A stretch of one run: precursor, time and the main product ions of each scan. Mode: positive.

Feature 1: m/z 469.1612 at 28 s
#m/z,height (%)
83.0622,3
284.1823,2
332.1275,3
365.1068,3
378.0880,3
396.1107,2
397.3092,1
409.1052,2
409.1571,31
434.1683,3
451.3203,2
452.1655,7
452.1958,2
469.1607,100

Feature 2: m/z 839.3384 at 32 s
#m/z,height (%)
425.1359,33
453.1662,100
839.3373,14

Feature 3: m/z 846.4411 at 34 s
#m/z,height (%)
119.0854,15
135.0804,7
281.1384,15
295.1177,5
397.2010,6
415.2100,100
432.2364,55
846.4389,18

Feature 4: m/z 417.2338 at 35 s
#m/z,height (%)
119.0856,100
120.0890,66
121.0922,17
135.0804,8
136.0837,6
283.1438,3

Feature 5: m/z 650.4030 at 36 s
#m/z,height (%)
119.0859,5
219.1740,54
235.1794,24
236.1359,3
236.1832,17
415.2111,25
432.2370,8
437.1904,5
454.1737,2
650.4010,100

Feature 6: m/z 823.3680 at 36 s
#m/z,height (%)
409.1618,25
437.1929,100
823.3636,35

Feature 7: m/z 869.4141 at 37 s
#m/z,height (%)
453.1670,43
454.1707,64
455.1680,100

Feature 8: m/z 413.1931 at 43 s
#m/z,height (%)
102.1265,9
111.0425,4
119.0862,15
133.0641,67
135.0806,6
151.0814,5
227.1040,4
261.1055,3
263.1258,12
279.1218,43
293.1111,5
395.1748,7
396.2897,11
413.1951,100

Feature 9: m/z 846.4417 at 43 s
#m/z,height (%)
119.0853,14
135.0802,6
281.1378,15
295.1174,5
397.2001,5
415.2092,100
432.2361,38
846.4376,13

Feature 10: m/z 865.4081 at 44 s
#m/z,height (%)
437.1936,24
451.1531,6
451.2095,100
453.1693,11
865.4116,42

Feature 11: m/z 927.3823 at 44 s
#m/z,height (%)
453.1584,19
513.1789,100
867.3600,55
927.3792,65

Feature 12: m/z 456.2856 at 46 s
#m/z,height (%)
88.1129,62
133.0862,4
305.2518,3
327.1974,7
361.3090,3
367.3059,2
375.3262,10
385.2955,3
385.3118,12
403.3191,30
421.3322,41
439.2337,6
439.3358,50
456.2864,100

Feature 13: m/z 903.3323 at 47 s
#m/z,height (%)
319.0848,2
437.1934,5
453.1586,18
488.2802,1
488.3440,2
489.1335,42
489.2786,2
489.3513,19
507.1205,1
867.3594,45
903.3343,100

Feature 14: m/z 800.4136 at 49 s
#m/z,height (%)
119.0854,9
281.1374,6
313.1198,11
369.1819,60
386.2068,36
415.2116,100
432.2376,25
800.4150,29

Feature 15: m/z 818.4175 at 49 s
#m/z,height (%)
119.0854,7
251.1265,13
252.1309,8
331.1283,9
386.2007,10
387.1928,100
403.2313,9
404.2160,40
415.2100,52
416.2125,17
417.2178,10
432.2360,14
433.2446,7
818.4290,49

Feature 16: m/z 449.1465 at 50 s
#m/z,height (%)
147.1173,3
163.0147,3
260.9902,8
337.0261,34
389.3394,6
393.0878,82
403.3546,3
413.3452,8
431.3525,11
432.2442,4
449.1488,100

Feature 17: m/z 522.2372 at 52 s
#m/z,height (%)
260.9931,4
337.0241,10
393.0869,38
437.1939,5
449.1491,100
505.2160,10
522.2397,20

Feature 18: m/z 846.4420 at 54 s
#m/z,height (%)
119.0858,9
281.1382,7
415.2107,100
432.2373,32
846.4371,19

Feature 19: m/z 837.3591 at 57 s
#m/z,height (%)
416.2051,3
421.1964,17
422.2002,25
423.1570,100
423.2122,18
423.2697,3
437.1937,29
438.1979,21
439.2041,13
453.1659,95
495.2137,5
775.4041,4

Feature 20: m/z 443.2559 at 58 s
#m/z,height (%)
59.0625,28
119.0866,9
120.0906,2
147.1150,4
263.1234,5
263.2263,2
264.1264,4
371.3281,2
389.3388,10
398.2097,10
407.3404,6
407.3555,5
425.3552,7
443.2554,100

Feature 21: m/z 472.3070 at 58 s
#m/z,height (%)
74.0982,3
88.1125,43
102.1292,2
119.0872,3
153.0901,4
295.2268,5
303.1532,4
401.3290,4
427.2110,4
437.3301,10
437.3593,5
455.2485,2
455.3715,3
472.3011,100

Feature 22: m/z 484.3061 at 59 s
#m/z,height (%)
88.1135,40
100.1137,4
133.0662,2
251.1261,2
273.2586,3
327.2027,4
389.3378,5
395.3326,2
403.3585,17
413.3421,17
431.3515,31
449.3618,21
467.3728,33
484.3060,100

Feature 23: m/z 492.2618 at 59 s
#m/z,height (%)
88.1122,25
102.1301,8
184.0717,5
251.0481,9
307.1096,13
363.1720,20
407.1932,5
419.2321,25
438.3485,5
457.3409,10
474.3069,7
475.2906,19
475.3076,8
492.2664,100

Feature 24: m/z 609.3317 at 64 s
#m/z,height (%)
149.0220,8
194.1187,3
205.0856,6
206.0912,3
279.1508,4
313.1427,16
314.1495,20
331.1695,5
437.1910,7
547.3325,3
549.3420,11
573.4586,3
574.4594,3
609.3384,100

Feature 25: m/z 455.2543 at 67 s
#m/z,height (%)
59.0629,49
119.0859,2
133.0613,2
301.1443,2
377.3486,3
391.3554,2
401.3600,2
411.1600,3
419.3525,4
438.2354,3
438.3380,3
455.2545,100

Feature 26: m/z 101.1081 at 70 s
#m/z,height (%)
55.0576,11
56.0628,15
59.0635,63
60.0465,9
84.0920,29
101.1084,100

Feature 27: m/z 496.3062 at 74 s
#m/z,height (%)
100.1131,100
184.0730,58
185.0757,22
263.1269,18
283.1737,20
397.2066,63
425.3450,15
443.3377,27
455.1615,16
461.3148,20
461.3713,16
478.3170,25
479.3546,16
494.7509,19

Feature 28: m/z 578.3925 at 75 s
#m/z,height (%)
184.0735,14
502.3266,6
520.3394,100
578.3914,16

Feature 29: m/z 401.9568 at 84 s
#m/z,height (%)
85.0374,27
102.1325,4
119.0858,9
133.0697,44
153.0916,11
251.1196,27
282.1355,35
283.2574,7
342.1002,30
342.1930,47
342.2595,16
349.2667,16
385.2191,100
385.2785,25

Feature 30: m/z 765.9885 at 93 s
#m/z,height (%)
459.2483,23
518.3195,100
519.3227,7
765.9893,21

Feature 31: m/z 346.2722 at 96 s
#m/z,height (%)
88.1105,3
93.0782,4
98.9856,28
174.9940,15
176.9896,9
251.0045,9
252.9926,15
253.0061,9
286.0689,3
328.2085,6
329.0062,59
329.2314,5
329.2532,6
346.2728,100

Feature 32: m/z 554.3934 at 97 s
#m/z,height (%)
184.0736,12
478.3285,8
496.3391,100
554.3929,14

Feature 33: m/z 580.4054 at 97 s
#m/z,height (%)
184.0734,18
504.3433,6
522.3545,100
580.4061,14

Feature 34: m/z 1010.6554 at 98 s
#m/z,height (%)
459.2428,7
496.3427,11
518.3191,100
519.3291,5
534.3109,3
544.3356,31
545.3361,5
762.9896,4
811.4907,7

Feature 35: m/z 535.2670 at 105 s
#m/z,height (%)
59.0637,15
119.0857,2
255.1568,6
339.2455,2
464.3575,2
475.2109,2
475.2926,2
482.3530,2
499.3805,3
517.3895,3
518.2657,8
518.3921,6
533.5618,2
535.2702,100

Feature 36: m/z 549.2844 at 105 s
#m/z,height (%)
59.0632,5
119.0868,1
133.0632,1
184.0729,3
185.0768,1
437.1930,19
489.2361,1
489.2941,1
490.2397,2
531.3461,1
532.1907,3
532.2776,1
549.2833,100

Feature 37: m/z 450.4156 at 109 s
#m/z,height (%)
59.0620,3
88.1129,63
367.1975,7
377.0808,7
391.2912,3
397.3083,3
404.3636,5
415.3002,9
415.3318,8
432.3203,6
432.3535,8
433.1564,88
433.3400,18
450.4125,100

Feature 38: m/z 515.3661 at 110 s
#m/z,height (%)
104.1098,1
235.1284,4
237.1511,3
327.2881,1
332.2939,1
444.3940,1
456.2853,6
458.1535,2
459.1601,10
459.1808,1
462.3931,2
480.4132,1
498.4245,3
515.3674,100

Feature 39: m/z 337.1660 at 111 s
#m/z,height (%)
89.0585,10
133.0855,9
151.0965,60
152.0979,28
156.9804,11
170.9940,16
185.0099,9
194.0887,15
239.0546,11
254.1527,8
279.0901,13
319.1925,73
320.2879,46
337.1650,100

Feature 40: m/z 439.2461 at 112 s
#m/z,height (%)
135.0806,4
319.1938,100
320.1968,3
379.2154,15
422.3551,8
439.2450,39

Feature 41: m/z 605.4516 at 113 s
#m/z,height (%)
325.2107,100

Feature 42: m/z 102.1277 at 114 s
#m/z,height (%)
58.0668,2
60.0479,48
60.0849,30
74.0972,1
102.1293,100

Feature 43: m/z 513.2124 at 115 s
#m/z,height (%)
184.0741,8
185.0778,5
186.0776,6
457.1524,100
478.3933,4
495.3507,5
496.4124,5
513.2131,39

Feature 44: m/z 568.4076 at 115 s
#m/z,height (%)
184.0731,10
492.3447,7
510.3547,100
568.4083,17

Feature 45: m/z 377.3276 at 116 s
#m/z,height (%)
88.1130,4
98.9785,9
177.1131,4
195.1223,11
201.0512,7
207.9884,5
208.9866,10
223.0538,13
256.9633,100
276.1090,8
319.1922,19

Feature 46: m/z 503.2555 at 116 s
#m/z,height (%)
83.0499,4
133.0628,2
171.1142,5
175.0128,4
227.0456,6
229.0020,3
257.0575,11
283.1066,4
313.1200,30
369.1705,3
444.2496,3
447.1895,47
485.4005,3
503.2517,100

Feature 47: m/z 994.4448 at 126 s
#m/z,height (%)
377.0924,21
433.1534,53
464.3133,3
489.2163,100
506.2408,36
865.2994,16
921.3633,7
977.4248,11
994.4474,59

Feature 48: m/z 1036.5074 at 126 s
#m/z,height (%)
119.0861,4
397.2006,6
411.1768,3
531.2742,100
548.3001,43
1036.5070,34

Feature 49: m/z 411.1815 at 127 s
#m/z,height (%)
133.0649,62
177.1125,3
199.1220,5
215.1011,3
243.0982,4
277.1067,4
296.1832,9
304.6941,5
310.1680,62
351.1916,7
393.3226,3
394.2691,3
394.3271,3
411.1793,100

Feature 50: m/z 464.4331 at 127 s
#m/z,height (%)
88.1129,71
171.1371,40
223.0753,5
223.1689,7
292.3012,53
310.3087,33
383.3286,5
390.2734,7
411.3235,6
429.3397,8
446.2992,34
447.3366,11
447.3564,6
464.4288,100

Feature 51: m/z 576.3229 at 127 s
#m/z,height (%)
88.1138,36
119.0861,19
133.0647,5
235.1481,1
263.1278,8
307.1178,2
397.2001,8
411.1774,4
531.2723,46
576.3217,100

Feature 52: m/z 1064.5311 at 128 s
#m/z,height (%)
531.2686,11
533.3430,5
534.3396,3
576.3199,100
1064.5225,12

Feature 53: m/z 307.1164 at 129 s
#m/z,height (%)
107.0714,20
111.0420,23
133.0678,44
135.1133,11
165.0829,16
180.1174,17
187.0249,52
191.1729,57
191.1801,30
223.1586,14
224.1057,19
235.2126,19
290.2774,38
307.1126,100

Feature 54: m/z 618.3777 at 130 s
#m/z,height (%)
88.1136,56
531.2724,3
618.3757,100

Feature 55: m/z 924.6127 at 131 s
#m/z,height (%)
195.1218,24
377.3247,51
394.3513,100
531.2734,3
553.2606,4
554.2534,5
924.6171,22

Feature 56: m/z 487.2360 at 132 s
#m/z,height (%)
149.0332,1
151.0526,3
197.0165,1
217.0983,11
235.1090,20
281.0695,14
341.2968,1
443.3130,2
444.2542,3
446.1138,1
446.1328,3
452.3944,2
470.3845,1
487.2375,100

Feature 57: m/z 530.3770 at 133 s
#m/z,height (%)
104.1072,1
274.2739,11
341.3033,7
347.3127,3
379.1959,1
427.2782,2
471.2993,36
530.3754,100

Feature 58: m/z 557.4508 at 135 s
#m/z,height (%)
119.0838,3
301.2104,100
371.2199,3
372.2348,5
421.2021,4
497.2257,4
522.4173,4
557.4476,74

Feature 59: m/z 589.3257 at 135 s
#m/z,height (%)
59.0630,14
311.2582,1
531.2759,1
546.3475,1
587.4490,1
589.3257,100

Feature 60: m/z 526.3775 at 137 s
#m/z,height (%)
104.1074,3
105.1111,1
124.9999,1
184.0727,13
185.0755,5
186.0768,4
343.3087,1
508.3632,10
524.7018,1
526.3757,100

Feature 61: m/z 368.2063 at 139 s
#m/z,height (%)
150.0406,11
203.1427,7
219.1743,100
368.2101,11

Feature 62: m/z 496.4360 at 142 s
#m/z,height (%)
89.0608,12
133.0859,21
177.1120,12
239.1488,4
283.1755,100
479.3934,33

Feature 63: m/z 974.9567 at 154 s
#m/z,height (%)
581.2454,13
637.3026,100
638.3074,15
639.3105,4
640.3128,3
654.3267,18
655.3322,4
659.2852,70
660.2857,8
966.4442,5
974.9533,67

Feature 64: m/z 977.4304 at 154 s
#m/z,height (%)
659.2858,100
660.2833,8
977.4324,89

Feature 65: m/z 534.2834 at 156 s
#m/z,height (%)
119.0858,21
120.0893,15
133.0627,5
134.0672,2
245.1101,4
265.1344,4
398.1856,2
399.2070,4
400.2015,3
439.1334,3
457.2913,3
517.2432,2
517.4087,5
534.2811,100

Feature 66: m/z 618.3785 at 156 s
#m/z,height (%)
88.1134,40
119.0854,1
531.2719,5
618.3748,100

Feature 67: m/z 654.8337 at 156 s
#m/z,height (%)
337.0231,5
393.0847,5
525.1784,14
526.1827,8
581.2399,45
582.2440,33
637.3014,86
638.3055,100
654.8298,4

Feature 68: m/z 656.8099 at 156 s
#m/z,height (%)
525.1786,7
526.1815,3
527.1870,7
581.2404,32
582.2432,9
583.2462,29
584.2480,13
637.3022,100
638.3085,10
639.3090,78
640.3137,35
648.2930,4
654.3275,17
656.8068,37

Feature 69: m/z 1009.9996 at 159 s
#m/z,height (%)
88.1121,4
637.3038,5
638.3068,6
659.2844,100
660.2820,4
660.3021,5
724.4050,57
725.4186,5
1009.9976,41

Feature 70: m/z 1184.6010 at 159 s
#m/z,height (%)
397.1994,6
531.2717,100
548.2979,9
637.3026,13
654.3256,6
1184.5931,50

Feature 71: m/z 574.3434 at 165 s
#m/z,height (%)
88.1149,100
511.2984,21
539.2786,28
556.4245,14
556.4439,64
557.2662,14

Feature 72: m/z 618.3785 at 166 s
#m/z,height (%)
88.1138,63
531.2714,6
618.3749,100

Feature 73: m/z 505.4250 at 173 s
#m/z,height (%)
88.1135,2
119.0845,2
131.0891,2
135.1158,2
203.1706,1
445.2918,4
449.1917,10
451.3855,3
469.4122,25
487.2587,2
487.4162,18
488.2890,9
488.3560,4
505.4190,100

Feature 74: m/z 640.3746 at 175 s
#m/z,height (%)
88.1131,1
102.1283,22
109.0770,1
463.3759,1
539.2573,1
543.0739,1
555.2612,1
587.4671,1
587.4996,1
605.5094,1
623.4538,1
623.5052,2
640.3727,100

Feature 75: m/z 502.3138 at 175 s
#m/z,height (%)
88.1132,39
119.0814,4
133.0641,7
156.0934,5
157.0958,3
171.1119,8
201.1227,7
291.2317,4
351.1914,11
359.2047,5
382.2545,11
467.3372,6
485.3394,6
502.3173,100

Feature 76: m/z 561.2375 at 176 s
#m/z,height (%)
279.1539,1
279.2267,1
319.2314,3
417.3578,2
438.8495,1
477.3909,1
499.1412,2
505.1330,1
523.3597,2
525.4532,5
526.4124,1
543.2249,1
543.4741,14
561.2414,100

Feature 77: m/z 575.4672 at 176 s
#m/z,height (%)
279.1173,5
279.2304,3
321.0234,4
335.1766,10
377.0932,13
389.3472,2
433.1534,73
461.3761,3
475.3698,2
521.4385,6
531.2679,3
539.4418,7
557.4550,26
575.4662,100

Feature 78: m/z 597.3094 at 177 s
#m/z,height (%)
137.0590,12
281.2481,43
317.2673,24
403.2115,21
404.3605,53
455.1346,68
537.2796,100
544.3871,16
544.4851,25
561.4918,23
562.4946,95
579.4468,14
579.4944,66
580.4946,15

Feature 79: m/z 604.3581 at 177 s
#m/z,height (%)
74.0986,16
119.0864,3
228.9988,1
263.1192,1
323.2798,3
324.2759,3
397.1979,2
435.1713,2
531.2725,16
544.3792,2
587.3233,13
587.4260,1
587.4581,2
604.3618,100

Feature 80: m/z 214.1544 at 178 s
#m/z,height (%)
81.0701,5
85.0411,30
88.1155,7
113.0347,47
113.9502,8
127.0358,10
127.0861,46
131.0789,6
155.0779,37
197.0923,3
197.1269,83
197.1514,13
214.1513,100

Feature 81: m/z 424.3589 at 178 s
#m/z,height (%)
88.1148,8
89.0615,6
133.0850,13
149.0258,5
237.1509,8
239.1472,56
266.1481,16
323.2213,23
325.2884,12
337.2258,8
389.3468,10
407.3368,35
422.2708,6
424.3596,100

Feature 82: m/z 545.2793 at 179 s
#m/z,height (%)
183.0413,13
229.0020,31
379.1070,9
435.1679,100
545.2756,49

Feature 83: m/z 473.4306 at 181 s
#m/z,height (%)
59.0640,5
88.0748,3
88.1133,88
219.1716,4
306.1853,6
413.2545,11
413.2762,7
473.4295,100

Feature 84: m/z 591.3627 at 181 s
#m/z,height (%)
59.0631,29
60.0674,9
119.0838,25
120.0882,7
161.1331,24
162.1379,7
279.2305,7
398.1936,9
532.2782,64
533.3539,21
556.4461,7
573.4573,11
574.3298,100
574.4526,10

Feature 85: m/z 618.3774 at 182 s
#m/z,height (%)
88.1132,44
531.2724,5
618.3778,100

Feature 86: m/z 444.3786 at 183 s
#m/z,height (%)
59.0630,44
100.1130,17
185.1159,21
279.9500,15
309.2077,19
310.2116,23
315.1715,16
323.2250,24
324.2310,59
363.3652,17
384.2837,21
409.3692,25
427.3739,23
444.3770,100

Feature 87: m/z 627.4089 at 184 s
#m/z,height (%)
59.0623,4
167.0711,3
219.1738,100
237.1195,7
413.2698,3
433.3641,6
434.3700,26
567.2066,4
610.3950,14

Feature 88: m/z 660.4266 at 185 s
#m/z,height (%)
88.1124,8
184.0739,3
227.1268,5
316.1953,3
369.2237,4
387.2431,5
455.3639,3
483.3716,11
597.3803,3
619.3773,4
619.3924,3
625.4647,23
643.4793,17
660.4263,100

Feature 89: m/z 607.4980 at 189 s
#m/z,height (%)
323.2252,100

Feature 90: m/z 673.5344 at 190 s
#m/z,height (%)
329.2423,100
367.2816,19
389.2619,5
613.5028,4
673.5338,69

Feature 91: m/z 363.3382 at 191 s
#m/z,height (%)
57.0732,4
253.2527,5
254.2556,21
272.2661,5
327.2857,4
328.2926,100
346.3027,62

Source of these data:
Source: Homo sapiens
Material: plasma
Treatment: peak exercise
Method: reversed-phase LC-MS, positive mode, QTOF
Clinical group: scleroderma with PAH
Project: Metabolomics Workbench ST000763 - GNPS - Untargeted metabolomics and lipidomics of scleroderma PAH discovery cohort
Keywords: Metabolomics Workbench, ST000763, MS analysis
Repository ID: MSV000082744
